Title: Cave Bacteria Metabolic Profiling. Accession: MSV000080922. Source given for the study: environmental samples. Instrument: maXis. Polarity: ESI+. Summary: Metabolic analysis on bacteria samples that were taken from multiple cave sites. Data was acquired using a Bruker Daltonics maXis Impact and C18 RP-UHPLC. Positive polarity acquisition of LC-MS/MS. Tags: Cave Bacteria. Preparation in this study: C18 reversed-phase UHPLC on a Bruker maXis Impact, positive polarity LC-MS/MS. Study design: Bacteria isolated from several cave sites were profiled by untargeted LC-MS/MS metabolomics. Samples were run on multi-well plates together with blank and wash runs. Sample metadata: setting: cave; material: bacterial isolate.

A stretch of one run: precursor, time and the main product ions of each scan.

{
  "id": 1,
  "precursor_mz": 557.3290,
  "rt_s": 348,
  "peak_list": [[101.074, 6], [158.084, 8], [159.092, 7], [195.097, 6], [199.107, 7], [207.118, 8], [213.126, 7], [224.093, 8], [234.931, 6], [240.154, 7], [243.093, 9], [244.123, 7], [245.105, 6], [288.233, 6], [294.073, 7], [295.114, 6], [299.147, 6], [303.090, 6], [304.919, 6], [307.103, 6], [311.042, 8], [312.221, 7], [313.226, 6], [319.932, 7], [338.158, 6], [340.189, 8], [341.225, 7], [380.250, 8], [393.205, 6], [395.273, 12], [415.248, 7], [417.950, 8], [421.257, 14], [555.223, 8], [555.276, 47], [557.328, 100]]
}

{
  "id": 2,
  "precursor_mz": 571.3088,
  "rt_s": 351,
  "peak_list": [[97.065, 7], [103.044, 9], [140.068, 9], [151.088, 8], [172.097, 11], [205.035, 6], [205.152, 6], [215.110, 7], [223.027, 7], [236.854, 6], [242.105, 7], [243.024, 8], [283.106, 7], [284.090, 6], [287.127, 7], [301.104, 7], [319.173, 7], [321.195, 10], [366.657, 6], [374.432, 7], [377.263, 11], [378.267, 8], [393.262, 24], [395.274, 9], [396.285, 7], [397.478, 7], [435.270, 9], [459.048, 7], [496.069, 7], [509.278, 7], [553.297, 100], [554.298, 25], [555.314, 11], [566.787, 7], [569.307, 77], [571.309, 30]]
}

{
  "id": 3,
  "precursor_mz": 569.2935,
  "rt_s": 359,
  "peak_list": [[95.085, 2], [98.974, 3], [136.138, 2], [164.010, 2], [203.147, 2], [217.061, 2], [253.209, 2], [257.179, 3], [269.154, 2], [287.053, 2], [295.941, 2], [311.231, 2], [321.067, 2], [332.218, 2], [345.359, 3], [353.217, 3], [356.125, 3], [364.020, 2], [374.882, 2], [388.054, 2], [393.258, 41], [394.261, 9], [394.316, 3], [395.260, 2], [397.248, 3], [400.165, 2], [417.052, 3], [435.272, 9], [436.334, 2], [437.191, 4], [438.192, 3], [451.067, 3], [489.289, 3], [507.987, 2], [533.272, 3], [569.295, 100]]
}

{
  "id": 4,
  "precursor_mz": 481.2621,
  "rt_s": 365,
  "peak_list": [[62.965, 5], [87.045, 6], [101.076, 6], [110.904, 6], [130.067, 5], [159.098, 7], [161.128, 5], [172.098, 10], [174.059, 5], [181.029, 5], [186.114, 6], [229.120, 7], [236.066, 5], [239.994, 5], [242.960, 6], [243.134, 7], [254.101, 17], [256.099, 6], [256.241, 5], [277.177, 8], [284.057, 5], [287.114, 5], [303.076, 5], [309.120, 7], [317.218, 6], [322.144, 5], [323.090, 6], [331.165, 5], [338.157, 5], [345.164, 6], [350.127, 6], [356.249, 5], [389.148, 6], [410.249, 5], [432.716, 6], [481.262, 100]]
}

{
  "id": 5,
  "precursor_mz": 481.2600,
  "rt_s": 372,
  "peak_list": [[95.086, 9], [101.074, 12], [103.007, 8], [107.055, 9], [123.120, 8], [131.047, 8], [151.044, 8], [155.013, 13], [158.091, 9], [159.003, 8], [165.081, 8], [166.094, 9], [172.094, 12], [197.017, 11], [201.130, 14], [208.049, 9], [229.897, 8], [232.169, 8], [239.100, 10], [252.120, 9], [254.099, 9], [282.023, 8], [282.183, 8], [287.053, 8], [291.227, 8], [304.225, 8], [312.136, 8], [313.130, 10], [320.785, 8], [324.187, 11], [357.206, 8], [383.214, 9], [383.985, 9], [391.013, 8], [435.727, 8], [481.264, 100]]
}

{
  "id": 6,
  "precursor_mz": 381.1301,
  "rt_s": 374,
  "peak_list": [[95.101, 5], [101.067, 4], [102.971, 5], [107.083, 4], [116.004, 5], [131.072, 4], [132.903, 4], [147.108, 5], [149.066, 5], [163.115, 6], [169.094, 5], [172.991, 4], [187.005, 4], [187.035, 4], [193.114, 5], [199.862, 5], [199.904, 4], [214.987, 4], [215.033, 4], [219.175, 12], [220.073, 6], [220.172, 5], [227.106, 4], [237.160, 4], [240.990, 4], [254.086, 4], [259.099, 4], [266.941, 5], [300.069, 4], [301.037, 5], [308.062, 4], [316.085, 5], [319.046, 6], [339.218, 8], [358.172, 4], [381.130, 100]]
}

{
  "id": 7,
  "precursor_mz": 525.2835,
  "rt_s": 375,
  "peak_list": [[99.041, 8], [131.088, 7], [172.097, 21], [175.139, 6], [197.055, 7], [199.090, 6], [214.099, 7], [219.057, 6], [222.013, 7], [225.053, 13], [226.059, 11], [227.040, 7], [227.066, 7], [228.050, 12], [242.068, 6], [250.118, 7], [253.046, 9], [254.067, 8], [266.140, 7], [277.051, 7], [289.068, 8], [290.064, 7], [310.155, 7], [312.157, 6], [322.086, 7], [325.072, 6], [331.030, 7], [332.323, 6], [337.107, 8], [340.013, 6], [382.273, 7], [411.134, 7], [411.191, 7], [523.272, 8], [523.308, 9], [525.285, 100]]
}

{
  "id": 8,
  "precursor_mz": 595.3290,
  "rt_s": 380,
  "peak_list": [[119.088, 3], [141.064, 3], [150.176, 3], [158.903, 3], [203.183, 3], [243.086, 3], [245.127, 4], [259.098, 3], [279.084, 3], [297.105, 3], [302.885, 3], [313.891, 3], [315.186, 4], [315.238, 5], [317.141, 36], [318.143, 12], [323.161, 9], [324.162, 4], [335.153, 100], [336.157, 25], [337.152, 4], [338.155, 3], [353.162, 92], [354.167, 13], [355.166, 4], [360.177, 3], [426.691, 3], [445.125, 3], [483.202, 3], [491.251, 3], [528.778, 3], [539.265, 11], [540.267, 6], [541.253, 3], [553.710, 3], [595.332, 30]]
}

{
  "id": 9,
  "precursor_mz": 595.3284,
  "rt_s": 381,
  "peak_list": [[160.188, 12], [172.098, 19], [180.079, 11], [235.144, 14], [249.113, 13], [252.110, 11], [255.107, 12], [259.139, 11], [263.310, 10], [268.128, 10], [296.690, 11], [297.098, 13], [302.142, 12], [317.141, 64], [325.150, 12], [329.278, 12], [335.152, 94], [336.160, 22], [337.154, 11], [353.163, 100], [353.229, 12], [354.168, 23], [355.229, 11], [379.085, 12], [393.110, 11], [395.131, 11], [400.181, 11], [413.120, 11], [420.237, 12], [451.189, 13], [483.200, 14], [484.204, 12], [537.262, 15], [539.265, 21], [568.121, 11], [595.326, 36]]
}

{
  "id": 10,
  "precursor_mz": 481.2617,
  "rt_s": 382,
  "peak_list": [[86.065, 8], [87.045, 7], [120.056, 8], [123.116, 7], [133.066, 8], [143.009, 9], [152.143, 10], [158.082, 10], [172.097, 27], [173.114, 7], [175.031, 10], [181.052, 7], [186.066, 8], [186.115, 9], [191.001, 9], [198.149, 7], [202.080, 8], [214.154, 7], [217.095, 9], [249.178, 9], [251.205, 9], [254.095, 11], [282.125, 8], [285.150, 7], [301.176, 14], [323.155, 10], [335.145, 20], [353.172, 8], [354.175, 8], [363.194, 9], [394.712, 8], [406.468, 8], [415.240, 9], [425.266, 8], [425.321, 8], [481.261, 100]]
}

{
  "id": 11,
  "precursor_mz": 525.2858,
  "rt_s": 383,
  "peak_list": [[84.044, 9], [104.931, 8], [117.049, 8], [151.135, 7], [162.930, 8], [172.097, 15], [217.143, 7], [229.087, 8], [245.096, 7], [249.115, 10], [254.102, 9], [261.111, 8], [263.081, 12], [270.075, 7], [277.117, 7], [286.948, 10], [293.065, 8], [294.213, 8], [294.933, 8], [309.207, 9], [310.029, 8], [317.175, 7], [318.876, 8], [323.158, 10], [332.044, 8], [337.131, 9], [347.027, 8], [347.059, 8], [347.188, 8], [362.308, 8], [380.937, 8], [395.372, 10], [401.064, 8], [434.181, 8], [441.944, 9], [525.286, 100]]
}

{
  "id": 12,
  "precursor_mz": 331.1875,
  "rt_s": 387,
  "peak_list": [[45.057, 11], [112.067, 13], [132.085, 11], [137.012, 12], [148.025, 13], [148.062, 12], [160.080, 11], [160.126, 10], [161.106, 11], [173.020, 11], [173.986, 12], [202.118, 11], [203.128, 11], [204.103, 14], [207.989, 11], [217.158, 11], [244.138, 11], [245.118, 11], [247.113, 11], [249.092, 12], [249.190, 15], [251.070, 12], [260.125, 21], [268.158, 12], [269.876, 11], [271.131, 12], [273.148, 15], [276.161, 100], [277.162, 12], [278.171, 13], [296.098, 13], [307.110, 11], [309.165, 11], [312.172, 11], [314.117, 12], [325.172, 11]]
}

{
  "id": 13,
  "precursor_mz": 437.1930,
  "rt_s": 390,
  "peak_list": [[102.860, 28], [111.080, 32], [117.069, 22], [120.088, 25], [121.066, 22], [130.086, 27], [133.067, 19], [142.123, 19], [149.133, 21], [155.087, 19], [158.085, 22], [162.076, 19], [162.980, 20], [171.080, 23], [172.094, 26], [175.081, 22], [175.142, 21], [183.225, 20], [186.069, 24], [211.027, 21], [214.122, 21], [217.158, 22], [226.092, 19], [249.086, 21], [252.041, 22], [267.052, 23], [267.094, 27], [282.207, 22], [294.841, 22], [295.199, 23], [333.146, 20], [357.222, 22], [367.807, 20], [379.062, 20], [433.188, 19], [437.197, 100]]
}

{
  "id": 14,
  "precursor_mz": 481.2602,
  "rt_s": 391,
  "peak_list": [[87.046, 9], [88.053, 11], [97.065, 11], [104.108, 9], [109.101, 10], [110.996, 10], [126.129, 9], [130.064, 10], [130.086, 8], [133.071, 9], [141.069, 9], [141.144, 8], [159.092, 14], [169.086, 8], [172.099, 13], [195.063, 8], [209.083, 9], [233.182, 8], [240.083, 7], [243.052, 10], [270.935, 9], [280.210, 7], [289.121, 11], [291.098, 9], [297.177, 8], [321.202, 8], [325.276, 9], [325.692, 11], [342.882, 8], [432.228, 8], [449.250, 8], [455.117, 9], [461.230, 9], [478.230, 8], [479.271, 8], [481.264, 100]]
}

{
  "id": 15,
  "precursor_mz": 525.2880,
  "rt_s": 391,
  "peak_list": [[84.084, 6], [86.094, 9], [86.952, 7], [87.045, 6], [130.050, 7], [139.032, 7], [140.072, 7], [158.077, 7], [159.086, 7], [163.118, 8], [172.094, 12], [177.149, 8], [219.022, 7], [228.222, 6], [235.284, 8], [236.989, 7], [239.154, 7], [247.135, 7], [250.100, 7], [254.096, 7], [262.099, 7], [264.172, 7], [286.091, 9], [287.993, 10], [290.065, 7], [301.151, 6], [309.186, 7], [314.124, 8], [359.121, 7], [410.180, 7], [425.231, 8], [440.667, 7], [471.469, 8], [475.240, 7], [483.256, 7], [525.285, 100]]
}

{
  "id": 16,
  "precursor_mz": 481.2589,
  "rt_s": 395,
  "peak_list": [[83.079, 7], [90.890, 6], [103.885, 6], [114.970, 6], [133.052, 7], [152.067, 6], [155.050, 6], [157.094, 6], [165.139, 7], [172.097, 10], [173.075, 6], [175.939, 7], [179.072, 6], [191.109, 10], [191.138, 6], [193.119, 6], [195.063, 6], [201.160, 7], [206.135, 6], [213.053, 6], [219.040, 7], [249.106, 6], [254.104, 9], [256.249, 9], [268.118, 8], [293.140, 9], [293.177, 6], [298.212, 9], [299.157, 7], [305.169, 6], [307.030, 6], [348.996, 6], [435.250, 6], [479.213, 10], [479.284, 10], [481.260, 100]]
}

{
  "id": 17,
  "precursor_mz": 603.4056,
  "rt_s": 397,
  "peak_list": [[100.061, 3], [109.100, 3], [110.077, 3], [113.077, 3], [126.056, 3], [127.057, 3], [133.062, 3], [149.065, 3], [159.091, 4], [183.157, 3], [189.050, 3], [198.182, 4], [212.010, 3], [229.165, 4], [241.095, 4], [247.066, 3], [265.116, 3], [305.207, 3], [311.229, 4], [311.697, 3], [315.016, 4], [324.291, 3], [338.229, 4], [341.259, 4], [345.182, 3], [345.249, 3], [357.954, 3], [369.127, 3], [379.200, 3], [409.178, 3], [411.141, 3], [413.281, 3], [424.887, 3], [534.548, 3], [561.344, 4], [603.406, 100]]
}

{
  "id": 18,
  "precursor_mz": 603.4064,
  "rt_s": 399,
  "peak_list": [[96.046, 5], [99.046, 4], [123.118, 4], [126.060, 4], [144.064, 4], [164.935, 4], [172.098, 4], [183.061, 4], [195.069, 4], [211.091, 4], [215.002, 4], [236.108, 5], [240.080, 5], [270.981, 4], [271.127, 4], [278.904, 4], [307.229, 4], [323.197, 4], [334.992, 4], [341.055, 5], [341.125, 5], [343.165, 4], [344.234, 4], [402.208, 4], [416.022, 4], [452.487, 4], [467.017, 4], [472.143, 4], [499.155, 4], [502.759, 4], [513.603, 4], [521.276, 5], [560.058, 4], [561.361, 4], [591.314, 4], [603.407, 100]]
}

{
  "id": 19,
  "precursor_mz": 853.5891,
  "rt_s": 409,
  "peak_list": [[86.096, 13], [101.098, 10], [104.994, 10], [159.041, 14], [181.097, 9], [185.124, 12], [231.053, 10], [249.011, 10], [299.938, 9], [300.265, 12], [313.184, 9], [329.214, 9], [357.677, 10], [366.394, 11], [373.902, 11], [375.679, 10], [376.254, 10], [406.288, 12], [429.810, 11], [442.012, 11], [473.984, 10], [474.127, 9], [493.275, 11], [506.170, 9], [513.098, 9], [514.113, 10], [519.308, 10], [529.250, 10], [587.352, 10], [661.474, 9], [736.090, 9], [742.343, 12], [770.050, 13], [779.040, 9], [800.732, 9], [853.589, 100]]
}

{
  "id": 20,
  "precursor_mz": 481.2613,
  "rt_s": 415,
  "peak_list": [[80.952, 10], [84.916, 8], [90.981, 9], [133.103, 8], [140.065, 7], [141.088, 7], [149.104, 6], [163.080, 8], [172.097, 7], [177.118, 7], [186.080, 8], [187.117, 7], [190.159, 8], [214.055, 6], [215.031, 7], [216.108, 7], [221.009, 9], [223.125, 7], [223.144, 7], [229.100, 7], [230.148, 7], [247.067, 10], [249.121, 7], [294.128, 8], [295.042, 6], [299.205, 7], [305.208, 6], [313.276, 12], [325.219, 7], [341.212, 6], [398.255, 6], [414.944, 7], [443.198, 7], [463.180, 7], [479.265, 10], [481.261, 100]]
}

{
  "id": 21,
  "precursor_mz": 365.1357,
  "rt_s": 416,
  "peak_list": [[50.941, 6], [57.026, 7], [80.952, 10], [83.087, 7], [85.028, 6], [85.965, 7], [97.063, 7], [98.988, 7], [104.864, 8], [105.004, 18], [105.033, 6], [106.007, 5], [106.995, 6], [111.042, 5], [114.973, 8], [136.933, 6], [141.128, 6], [145.018, 6], [146.056, 6], [152.151, 6], [159.130, 5], [161.133, 6], [163.148, 5], [165.022, 7], [218.126, 6], [230.999, 6], [232.091, 8], [237.081, 5], [241.116, 7], [243.097, 10], [255.140, 6], [279.240, 6], [285.950, 6], [323.175, 7], [351.139, 6], [365.137, 100]]
}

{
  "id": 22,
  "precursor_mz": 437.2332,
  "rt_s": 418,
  "peak_list": [[54.916, 9], [86.098, 10], [87.041, 10], [105.075, 13], [110.068, 9], [114.864, 10], [121.068, 15], [125.982, 10], [131.977, 8], [137.061, 16], [140.076, 11], [159.078, 9], [172.097, 10], [180.136, 9], [185.083, 8], [185.129, 10], [206.170, 13], [219.028, 10], [223.128, 10], [226.177, 10], [241.079, 9], [246.121, 10], [252.742, 9], [261.182, 8], [264.175, 10], [271.143, 9], [277.224, 9], [309.176, 9], [314.025, 9], [316.164, 9], [337.259, 10], [339.185, 8], [363.155, 10], [391.261, 10], [409.162, 8], [437.235, 100]]
}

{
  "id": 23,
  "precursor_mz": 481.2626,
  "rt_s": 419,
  "peak_list": [[64.920, 6], [73.887, 6], [120.988, 5], [125.095, 5], [131.049, 6], [135.138, 6], [158.085, 6], [159.095, 6], [172.095, 15], [184.014, 5], [205.129, 6], [207.213, 5], [214.160, 5], [225.990, 5], [229.157, 7], [245.112, 5], [257.255, 7], [263.165, 7], [267.114, 6], [267.202, 7], [274.125, 5], [287.147, 5], [307.058, 5], [309.096, 5], [309.140, 5], [314.173, 5], [321.227, 5], [329.045, 5], [343.184, 5], [372.801, 5], [386.897, 5], [398.322, 6], [466.669, 5], [470.261, 5], [479.256, 13], [481.261, 100]]
}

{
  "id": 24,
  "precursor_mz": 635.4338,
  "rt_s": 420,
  "peak_list": [[57.922, 5], [130.089, 5], [158.966, 10], [172.101, 6], [183.118, 4], [194.085, 7], [196.034, 4], [220.180, 5], [236.132, 5], [239.099, 5], [305.198, 6], [327.215, 6], [332.166, 4], [337.197, 5], [338.362, 6], [339.028, 5], [339.171, 5], [340.923, 5], [342.117, 5], [351.162, 5], [365.137, 21], [366.136, 11], [367.147, 4], [369.174, 5], [401.219, 4], [441.085, 5], [462.225, 5], [493.019, 4], [515.307, 5], [577.241, 5], [593.337, 5], [596.935, 5], [597.197, 5], [613.079, 5], [632.935, 5], [635.431, 100]]
}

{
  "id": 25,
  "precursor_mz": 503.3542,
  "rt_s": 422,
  "peak_list": [[117.073, 1], [118.958, 1], [152.040, 1], [152.911, 1], [158.082, 1], [159.091, 1], [166.974, 1], [184.072, 1], [184.165, 1], [195.100, 1], [204.896, 1], [214.154, 1], [223.861, 1], [239.083, 1], [245.064, 1], [247.079, 1], [248.960, 1], [254.001, 1], [269.974, 1], [275.206, 1], [291.190, 1], [309.176, 1], [336.700, 1], [365.200, 2], [390.313, 1], [396.009, 1], [404.951, 1], [418.885, 1], [451.756, 1], [464.165, 1], [467.300, 1], [467.785, 1], [476.207, 1], [485.338, 1], [501.280, 1], [503.355, 100]]
}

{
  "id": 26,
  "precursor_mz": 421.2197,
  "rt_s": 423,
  "peak_list": [[95.086, 7], [96.046, 7], [105.069, 10], [121.103, 6], [123.043, 6], [130.090, 6], [133.066, 7], [149.031, 7], [154.094, 6], [168.854, 6], [189.025, 6], [201.129, 6], [204.060, 6], [212.093, 10], [220.938, 6], [239.136, 6], [251.810, 6], [263.000, 7], [267.120, 9], [268.131, 6], [269.099, 6], [282.170, 6], [296.940, 6], [297.084, 6], [308.145, 7], [310.122, 7], [311.133, 7], [321.191, 6], [341.259, 8], [349.206, 7], [352.220, 6], [355.196, 10], [362.230, 15], [363.167, 7], [381.223, 7], [421.217, 100]]
}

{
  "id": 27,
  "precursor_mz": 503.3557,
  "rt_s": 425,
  "peak_list": [[87.045, 5], [97.876, 4], [144.064, 5], [147.115, 4], [159.091, 5], [165.088, 6], [169.138, 4], [179.150, 5], [189.053, 4], [223.077, 4], [233.149, 5], [239.238, 7], [243.124, 4], [247.076, 4], [248.998, 6], [249.146, 4], [274.200, 4], [279.219, 6], [290.942, 4], [313.272, 7], [325.248, 4], [339.156, 5], [343.240, 4], [353.105, 4], [356.182, 5], [360.947, 4], [375.209, 4], [380.945, 4], [384.153, 4], [397.953, 4], [407.280, 4], [437.251, 10], [459.248, 4], [466.179, 4], [483.155, 4], [503.354, 100]]
}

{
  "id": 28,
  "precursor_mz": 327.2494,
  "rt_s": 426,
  "peak_list": [[93.067, 5], [109.099, 11], [111.080, 5], [113.061, 5], [130.073, 5], [133.108, 5], [137.007, 6], [147.127, 6], [151.108, 5], [157.052, 5], [162.142, 5], [163.153, 5], [164.928, 5], [168.064, 5], [178.021, 5], [181.097, 5], [181.121, 6], [201.075, 5], [203.178, 5], [207.969, 5], [212.239, 5], [213.063, 7], [215.124, 6], [235.913, 6], [239.154, 5], [245.034, 5], [259.034, 5], [267.881, 6], [275.116, 5], [283.169, 5], [298.065, 5], [305.030, 5], [305.117, 5], [325.176, 9], [325.224, 7], [327.247, 100]]
}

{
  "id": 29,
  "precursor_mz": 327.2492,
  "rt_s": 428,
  "peak_list": [[80.930, 12], [93.067, 10], [99.049, 14], [109.102, 11], [119.084, 10], [121.011, 10], [123.118, 13], [124.117, 11], [134.100, 10], [135.120, 12], [139.007, 12], [145.101, 11], [147.081, 9], [151.081, 13], [154.094, 11], [155.018, 10], [160.078, 10], [162.010, 12], [167.058, 11], [171.010, 11], [173.127, 11], [175.000, 12], [204.876, 9], [214.038, 10], [239.123, 11], [242.059, 13], [256.118, 9], [265.906, 10], [271.180, 11], [276.205, 12], [281.106, 10], [281.183, 11], [289.103, 10], [293.242, 10], [305.030, 11], [327.245, 100]]
}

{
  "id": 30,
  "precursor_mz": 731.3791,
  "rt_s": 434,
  "peak_list": [[150.964, 9], [164.935, 8], [167.977, 9], [171.059, 10], [174.091, 8], [181.065, 8], [188.114, 8], [197.133, 14], [199.023, 8], [199.107, 8], [230.109, 9], [237.764, 8], [253.137, 8], [305.281, 8], [308.219, 9], [321.270, 8], [335.228, 8], [349.105, 8], [357.151, 8], [371.165, 8], [383.242, 8], [405.255, 11], [449.330, 8], [467.208, 12], [523.511, 8], [569.333, 45], [570.326, 18], [603.304, 10], [629.369, 12], [633.760, 9], [641.188, 8], [644.408, 11], [649.439, 9], [707.255, 8], [728.455, 16], [731.386, 100]]
}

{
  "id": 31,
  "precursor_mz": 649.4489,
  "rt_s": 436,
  "peak_list": [[79.872, 9], [95.088, 9], [179.094, 6], [228.970, 7], [231.117, 6], [249.067, 7], [254.104, 10], [261.112, 7], [283.273, 6], [283.960, 7], [298.175, 6], [299.199, 6], [301.152, 8], [307.145, 7], [311.000, 6], [313.026, 7], [319.200, 6], [327.224, 7], [329.135, 6], [329.210, 6], [357.229, 7], [361.214, 6], [371.152, 11], [372.166, 6], [372.228, 7], [373.198, 7], [385.951, 7], [438.108, 6], [501.182, 8], [516.382, 6], [521.326, 7], [566.380, 9], [606.325, 6], [615.429, 7], [629.433, 6], [649.447, 100]]
}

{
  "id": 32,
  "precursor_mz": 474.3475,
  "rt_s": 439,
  "peak_list": [[87.042, 22], [107.051, 15], [109.099, 15], [117.095, 18], [137.135, 15], [159.084, 14], [168.148, 19], [172.102, 29], [185.057, 15], [190.161, 15], [198.891, 14], [206.090, 15], [217.088, 19], [223.062, 13], [234.197, 14], [248.124, 15], [249.109, 17], [249.865, 14], [250.060, 16], [301.144, 18], [301.207, 17], [304.154, 27], [305.099, 15], [305.158, 15], [328.223, 16], [343.055, 15], [363.194, 16], [381.928, 16], [395.179, 15], [404.180, 14], [416.285, 36], [453.228, 14], [472.238, 19], [472.290, 14], [472.323, 15], [474.347, 100]]
}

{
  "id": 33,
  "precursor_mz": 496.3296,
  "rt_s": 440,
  "peak_list": [[90.991, 6], [105.049, 6], [109.107, 4], [121.066, 6], [132.101, 5], [133.099, 4], [134.091, 5], [135.041, 6], [155.008, 5], [158.968, 4], [172.903, 4], [186.110, 5], [194.071, 4], [240.076, 4], [254.214, 5], [272.124, 4], [273.171, 5], [279.084, 5], [293.097, 4], [312.320, 4], [315.189, 4], [323.167, 4], [325.209, 4], [327.209, 4], [331.204, 5], [335.204, 4], [342.205, 4], [360.057, 4], [379.043, 4], [427.971, 4], [439.333, 4], [447.290, 4], [493.272, 7], [494.300, 4], [496.328, 100]]
}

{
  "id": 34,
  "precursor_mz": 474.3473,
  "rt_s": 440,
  "peak_list": [[87.051, 10], [101.100, 10], [108.086, 11], [115.073, 15], [117.091, 8], [128.074, 10], [135.104, 9], [141.086, 9], [148.110, 8], [148.985, 8], [149.123, 9], [157.124, 29], [172.099, 12], [173.135, 8], [179.888, 8], [184.076, 9], [194.088, 9], [194.163, 8], [210.035, 9], [212.083, 8], [218.153, 8], [263.150, 10], [287.309, 9], [304.148, 15], [305.149, 15], [309.194, 8], [346.253, 9], [353.139, 8], [356.216, 9], [357.234, 15], [364.175, 13], [415.283, 11], [416.279, 18], [417.272, 10], [472.261, 8], [474.348, 100]]
}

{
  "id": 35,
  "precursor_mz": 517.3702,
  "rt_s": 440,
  "peak_list": [[109.101, 4], [113.022, 4], [124.075, 4], [135.118, 4], [144.107, 4], [159.114, 4], [168.158, 4], [172.099, 14], [209.086, 4], [210.076, 4], [213.062, 4], [236.087, 5], [238.138, 4], [240.085, 4], [249.103, 4], [254.090, 4], [254.861, 4], [277.129, 4], [285.093, 6], [285.127, 4], [291.199, 5], [301.143, 6], [302.140, 5], [302.215, 4], [307.177, 4], [317.282, 4], [339.296, 5], [343.155, 4], [349.179, 6], [354.221, 4], [356.134, 4], [374.167, 4], [401.256, 4], [442.685, 5], [515.339, 4], [517.372, 100]]
}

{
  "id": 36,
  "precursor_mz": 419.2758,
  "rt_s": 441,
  "peak_list": [[85.065, 8], [90.979, 8], [106.066, 8], [107.055, 8], [111.041, 10], [114.094, 11], [131.084, 8], [132.105, 9], [149.024, 17], [158.090, 8], [158.961, 9], [163.080, 8], [173.099, 9], [193.117, 10], [199.096, 9], [207.150, 9], [217.100, 10], [220.048, 9], [224.091, 8], [225.092, 10], [246.109, 10], [252.164, 9], [277.211, 8], [280.041, 8], [293.136, 13], [313.209, 15], [331.668, 8], [349.183, 9], [351.270, 11], [355.200, 8], [357.226, 8], [361.258, 9], [366.174, 9], [373.277, 17], [416.911, 8], [419.277, 100]]
}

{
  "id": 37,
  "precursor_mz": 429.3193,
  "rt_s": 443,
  "peak_list": [[90.983, 6], [101.064, 5], [105.037, 6], [111.114, 5], [123.078, 5], [123.113, 4], [137.061, 5], [138.992, 5], [142.107, 6], [158.082, 5], [163.049, 5], [167.070, 5], [174.131, 4], [174.984, 4], [181.068, 6], [185.087, 5], [190.123, 5], [192.138, 5], [199.119, 6], [205.054, 4], [209.183, 5], [212.089, 7], [263.146, 5], [282.147, 4], [311.297, 27], [312.293, 11], [312.344, 4], [325.324, 4], [328.162, 4], [345.190, 5], [353.176, 4], [358.294, 7], [369.162, 5], [400.222, 5], [405.208, 5], [429.318, 100]]
}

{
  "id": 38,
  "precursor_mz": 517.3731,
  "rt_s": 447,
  "peak_list": [[134.080, 7], [135.113, 7], [158.090, 8], [165.091, 6], [172.092, 13], [173.133, 7], [177.129, 7], [191.051, 6], [221.146, 6], [251.143, 6], [263.933, 6], [264.092, 7], [268.197, 8], [270.193, 6], [277.178, 9], [299.010, 6], [301.146, 14], [311.091, 10], [322.972, 7], [331.228, 14], [336.190, 7], [343.221, 7], [343.277, 6], [349.079, 7], [360.355, 7], [363.168, 8], [387.253, 8], [398.950, 7], [399.133, 8], [402.767, 7], [416.153, 7], [471.138, 7], [479.136, 6], [487.790, 11], [501.281, 7], [517.371, 100]]
}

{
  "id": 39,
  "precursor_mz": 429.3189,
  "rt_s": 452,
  "peak_list": [[87.045, 5], [90.977, 4], [113.071, 5], [117.067, 4], [121.125, 7], [135.084, 5], [145.121, 4], [158.077, 5], [158.971, 4], [172.095, 6], [173.073, 5], [183.061, 5], [184.892, 5], [186.116, 9], [191.103, 5], [196.867, 5], [198.082, 4], [202.994, 5], [203.085, 5], [227.148, 5], [231.078, 5], [247.242, 4], [257.198, 4], [266.134, 5], [268.142, 6], [271.070, 4], [279.230, 5], [299.140, 6], [311.289, 12], [312.299, 6], [313.188, 5], [343.226, 4], [345.238, 4], [367.873, 5], [426.372, 4], [429.318, 100]]
}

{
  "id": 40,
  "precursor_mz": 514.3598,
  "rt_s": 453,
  "peak_list": [[101.098, 16], [107.088, 14], [117.092, 53], [157.122, 15], [173.104, 14], [175.129, 21], [186.050, 15], [194.010, 15], [205.104, 15], [214.009, 15], [222.116, 15], [230.120, 16], [233.179, 20], [248.203, 14], [297.236, 39], [308.981, 15], [313.194, 26], [327.194, 20], [331.214, 30], [343.215, 16], [367.198, 15], [371.241, 41], [372.249, 17], [379.973, 17], [382.286, 18], [389.252, 78], [390.253, 30], [410.129, 15], [429.278, 26], [430.286, 15], [447.294, 100], [448.294, 26], [469.095, 14], [487.331, 17], [488.319, 17], [505.337, 43]]
}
